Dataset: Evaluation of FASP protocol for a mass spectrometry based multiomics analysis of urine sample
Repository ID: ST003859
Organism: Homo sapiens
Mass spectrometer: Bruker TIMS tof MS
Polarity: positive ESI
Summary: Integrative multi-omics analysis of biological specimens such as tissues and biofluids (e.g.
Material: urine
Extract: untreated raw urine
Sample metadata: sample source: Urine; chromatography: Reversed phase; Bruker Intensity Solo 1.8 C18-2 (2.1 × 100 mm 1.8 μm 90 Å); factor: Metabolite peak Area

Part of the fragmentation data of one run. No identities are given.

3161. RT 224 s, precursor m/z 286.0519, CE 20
# above 70% of base peak
43.0174 244.1275 41.0371 157.0702
# 30-70%
58.0330 185.0631 127.0484 60.0803 109.0361 200.9967 177.0359 176.9753 166.0431 196.9678 267.0602 240.0461
# 10-30%
124.9614 173.0848 108.8064 131.0895 156.4911 185.6582 186.5652 192.2235 246.5963 272.3515

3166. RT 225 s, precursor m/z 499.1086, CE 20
# above 70% of base peak
271.0875 130.0474 219.0939 499.1072
# 30-70%
293.0454 223.0160 424.0776 122.0258 142.0454 169.0723 202.0701
# 10-30%
316.0984 329.1570 158.0260 184.0558 323.0862 426.0762 360.0813 132.0506 225.0175 447.2182 223.0505 177.9972 325.1352 243.0371 261.1399 352.0575 407.0826 261.0228 378.0910 136.0340 406.0670 308.0398 177.0307 177.1089 275.0689

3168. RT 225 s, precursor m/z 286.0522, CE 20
# above 70% of base peak
153.0635 113.0226 68.9961
# 30-70%
55.0538 182.9926 58.0644 71.0115 181.0700 142.0625 194.0412 57.0688 224.1062 55.0178 206.0891 224.0313 116.0689 56.0483 112.0836 124.0462
# 10-30%
96.4250 53.1662 57.9543 62.4809 66.4069

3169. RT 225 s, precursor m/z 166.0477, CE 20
# above 70% of base peak
67.0307 151.0596
# 30-70%
68.0138
# 10-30%
125.1462

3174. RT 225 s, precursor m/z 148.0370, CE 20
# above 70% of base peak
120.0010
# 30-70%
51.9538 68.9724 102.1184 127.9752 133.9355

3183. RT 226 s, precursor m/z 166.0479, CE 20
# above 70% of base peak
53.0370 41.0388
# 30-70%
68.9778 54.0097 43.0287
# below 10%
134.8355 158.8277

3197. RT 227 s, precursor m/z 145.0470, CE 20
# above 70% of base peak
84.0798
# 10-30%
41.8179 42.0051 46.6948 48.7533 50.6301 54.2663 80.3474 84.6946 117.2671 127.7477 138.3661 143.4801

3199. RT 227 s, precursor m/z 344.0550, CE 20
# above 70% of base peak
69.0688 125.0297 57.0700 199.0176 53.0377 135.0675
# 30-70%
213.0854 218.5918 167.0289 215.0141 110.0326 168.0970 167.0856 325.1465
# 10-30%
180.9636 166.9980 170.0493

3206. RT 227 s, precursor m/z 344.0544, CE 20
# above 70% of base peak
167.0278 136.0371
# 30-70%
55.0551 42.0334 168.0317 152.0282 214.0504 148.0396 134.0681 185.9930 170.0890 232.0600 150.0891 168.1004 45.0323 182.0634 112.0499
# 10-30%
162.0526 43.4045 215.0111

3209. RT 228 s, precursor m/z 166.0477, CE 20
# above 70% of base peak
43.0279 69.0429 132.0862 56.9640 149.0399
# 30-70%
110.0392
# 10-30%
50.9527

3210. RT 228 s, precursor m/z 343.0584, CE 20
# above 70% of base peak
148.0366
# 30-70%
215.0114 149.0400
# 10-30%
166.0840 149.0777 151.0921 61.0382 167.0281 255.0268 160.0423 120.0425 130.0442 127.0350 281.1179 166.1019 327.0275 215.0448 278.9843 282.2701 170.0437 284.0300 167.0532
# below 10%
106.0627 223.9973 306.0612 177.0509 182.0640 313.0502 281.1405 48.9268 126.8398 151.8698 176.1357 178.1271 214.8348 226.9480

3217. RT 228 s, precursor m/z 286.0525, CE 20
# above 70% of base peak
126.0900 57.0688 56.0487 143.0235 44.0475
# 30-70%
169.1330 101.0648 153.0638 85.0260 222.1199 226.1197 107.0589 126.0748 206.0868
# 10-30%
55.1276 65.5363 71.9166 78.7242 88.1972 92.5477 96.1012 96.6443 191.4050 215.2774 254.9388

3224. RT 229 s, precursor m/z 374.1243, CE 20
# above 70% of base peak
242.0864 110.0339
# 30-70%
128.0458 115.0360 149.0382 46.0654 84.0554 144.0625 178.9592 254.9994
# 10-30%
187.0459 198.0722 179.0493 227.0781 318.9685 201.0836
# below 10%
45.9204 94.0263 129.9170 146.9175 186.0160 236.0491 241.1572 309.7206 322.1462 345.0393 345.1503 347.3555

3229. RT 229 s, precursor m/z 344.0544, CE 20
# above 70% of base peak
167.0289 45.0327
# 30-70%
56.0488 43.0171 284.2912
# 10-30%
148.0719 170.0403 176.0421 284.0379 167.0533 183.0716 70.0663 46.9937 67.0260 69.0705 280.1142 302.0352 169.0354 123.0037 233.0595 344.0591
# below 10%
150.0903

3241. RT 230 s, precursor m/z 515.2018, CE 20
# above 70% of base peak
112.0488 148.0379
# 30-70%
258.1050 113.0525 238.9608 119.0115 343.1612
# 10-30%
57.0702 497.0712 422.1649 147.0446 343.9752 405.0714 296.9789
# below 10%
79.8972 85.9795 182.1775 250.8647 266.9625 361.9649 373.9275 374.1950 489.1632 490.4746

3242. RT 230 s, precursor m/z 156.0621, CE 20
# above 70% of base peak
43.0287
# 30-70%
45.0445 72.0563
# 10-30%
45.0396
# below 10%
121.9631 151.0497 152.1217

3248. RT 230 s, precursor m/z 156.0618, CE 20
# above 70% of base peak
43.0289
# 30-70%
71.0369 44.0410 67.0538
# 10-30%
65.0394
# below 10%
90.1114 64.0636 78.0077 112.9520 127.9432 132.0901 146.0843

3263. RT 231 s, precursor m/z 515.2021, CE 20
# above 70% of base peak
112.0487
# 30-70%
258.1048
# 10-30%
152.9756 164.0716 130.0498 359.6746
# below 10%
258.1265 148.0414 113.0525 395.0053 474.0904 316.0736 321.1003 290.9758 166.0499 165.9750 194.1283 207.8977 223.1941 246.0240 266.9266 324.3164 400.3459 415.1156 427.7440 451.5054 484.1184

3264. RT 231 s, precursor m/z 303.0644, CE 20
# above 70% of base peak
241.9682 229.0607 194.0445 130.9656 185.0615 168.1089
# 30-70%
72.9599 84.0432 56.0473
# 10-30%
76.8859 81.9501 142.8201 154.1718 163.1029 195.8886 242.2274 259.1318 278.1927

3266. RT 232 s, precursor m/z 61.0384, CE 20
# above 70% of base peak
45.3079 46.5585

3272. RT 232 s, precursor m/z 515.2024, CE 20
# above 70% of base peak
112.0491
# 10-30%
258.1049 101.0669 221.9772 447.2375
# below 10%
257.0465 148.0593 348.1731 444.0525 292.2335 337.0397 324.1071 324.0646 185.0527 286.1078 164.0683 306.9740 304.9919

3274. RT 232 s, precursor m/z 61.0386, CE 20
# above 70% of base peak
40.7193 44.6617 51.3754 58.0405

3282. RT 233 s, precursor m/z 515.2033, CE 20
# above 70% of base peak
112.0485
# 30-70%
258.1049
# 10-30%
187.1066 116.0669 101.0574 113.0539
# below 10%
199.0822 237.9869 260.1124 216.0802 437.1341 325.0759 259.1086 325.8580

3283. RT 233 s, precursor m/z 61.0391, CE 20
# above 70% of base peak
44.0484
# 10-30%
47.5904 53.4140 53.6808

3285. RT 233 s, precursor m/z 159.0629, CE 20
# above 70% of base peak
56.9428 55.0539
# 10-30%
67.8803 85.9912 139.8417

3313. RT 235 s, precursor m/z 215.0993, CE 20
# above 70% of base peak
150.0624 124.1122 197.1272 133.0762 53.0376
# 30-70%
123.0520
# 10-30%
137.0649 46.9421 94.0903 107.8690 111.0144 124.1495 125.9827 151.9377 195.2336 196.1615

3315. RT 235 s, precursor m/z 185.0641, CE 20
# above 70% of base peak
45.0438
# 30-70%
57.9845 130.0698 157.0681 45.0322 72.0552 57.0721 126.0289 71.0463 58.0283 158.0714
# below 10%
52.9372 58.8383 59.9211 60.8223 61.1463 66.2431 68.3472 72.2582 86.9470

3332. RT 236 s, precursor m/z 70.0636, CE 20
# above 70% of base peak
44.7626 52.0887 65.2313

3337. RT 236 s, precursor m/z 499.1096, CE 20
# above 70% of base peak
300.0412 219.0942 298.0471 199.0641 243.0376 202.0388 258.1051 71.9874
# 30-70%
122.0290 216.0327 346.0445 352.9935 171.0866 186.0182 207.0741 212.0156 408.0652 177.0319 292.0936 406.0684 162.0170 425.0770 499.1100 378.0976 271.0901 114.0688 343.0767 177.9945 407.0725 149.0382
# 10-30%
352.0548 424.0754 54.0800 60.9106 63.9479 94.9705

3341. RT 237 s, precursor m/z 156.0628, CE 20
# above 70% of base peak
43.0279
# 30-70%
58.0529
# 10-30%
69.0326 72.0542 83.0246
# below 10%
83.9714 120.9308 125.1321 153.1781

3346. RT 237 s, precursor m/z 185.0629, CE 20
# above 70% of base peak
55.0283
# 30-70%
93.0434 118.0493 41.0260 103.9815 55.0169 131.0592 126.0872
# 10-30%
107.0585 79.7604 121.0740 70.2931
# below 10%
40.8800 43.3522 44.4519 63.9303 70.3893 80.8102 124.7228

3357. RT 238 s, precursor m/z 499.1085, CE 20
# above 70% of base peak
424.0804 132.0590 411.4510
# 30-70%
168.9884 271.0894 112.0488 202.0677 271.1343 223.0185 419.0964 379.0812 138.0152 259.1241 315.1763 331.2680
# 10-30%
349.2664 428.9468 442.0873 465.6596
# below 10%
50.9527 56.0557 68.9306 89.8729 179.8935 188.9082 195.1765 250.7801 275.1965 304.7562 323.1626 327.1530 328.6786 337.3922 338.6926 353.6879 380.1319

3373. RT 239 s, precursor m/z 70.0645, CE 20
# above 70% of base peak
43.0528 44.0483
# 30-70%
55.0282 70.0629
# 10-30%
53.3244 45.8906 48.9620 50.2193 64.2147 68.3369

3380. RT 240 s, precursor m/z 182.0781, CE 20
# above 70% of base peak
57.0440 51.0213 118.0634 138.0634
# 30-70%
43.0364
# 10-30%
45.5060 54.4459 62.2525 70.8172 71.7501 72.1834 76.9052 79.9899 80.8328

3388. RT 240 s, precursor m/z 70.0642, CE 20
# above 70% of base peak
70.0631
# 10-30%
41.5905 65.0752

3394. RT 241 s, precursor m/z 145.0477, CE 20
# above 70% of base peak
50.0148
# 30-70%
131.0700
# 10-30%
41.9725 80.0434 105.9465

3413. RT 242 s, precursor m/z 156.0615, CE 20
# above 70% of base peak
43.0287
# 30-70%
53.0127 58.0534 110.0312 56.0357
# 10-30%
77.0352 111.0429
# below 10%
56.0828 152.0888

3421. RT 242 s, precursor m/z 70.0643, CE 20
# above 70% of base peak
70.0630
# 10-30%
46.5896 47.7988 52.9624 53.8560 54.7920

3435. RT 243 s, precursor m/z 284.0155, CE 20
# above 70% of base peak
45.0333
# 30-70%
141.0635 121.0671
# 10-30%
46.0353 156.0783 55.0529 187.0376 44.0481 141.0114 57.0690 136.0596 56.0569 70.0707 121.0209 122.0808 53.0370 61.0381 70.0640 135.0256 110.0708 72.0794 82.0527 238.0119 42.0328
# below 10%
221.1337 188.5661 188.0376 74.1692

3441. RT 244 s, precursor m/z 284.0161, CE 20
# above 70% of base peak
55.0532
# 30-70%
68.0486 45.0355 135.0272 56.0497 44.0523
# 10-30%
163.0363 153.0186 125.0686 156.0587 187.0318 239.1459 131.0693 99.0540 113.0687
# below 10%
109.0746 204.0574 221.1349
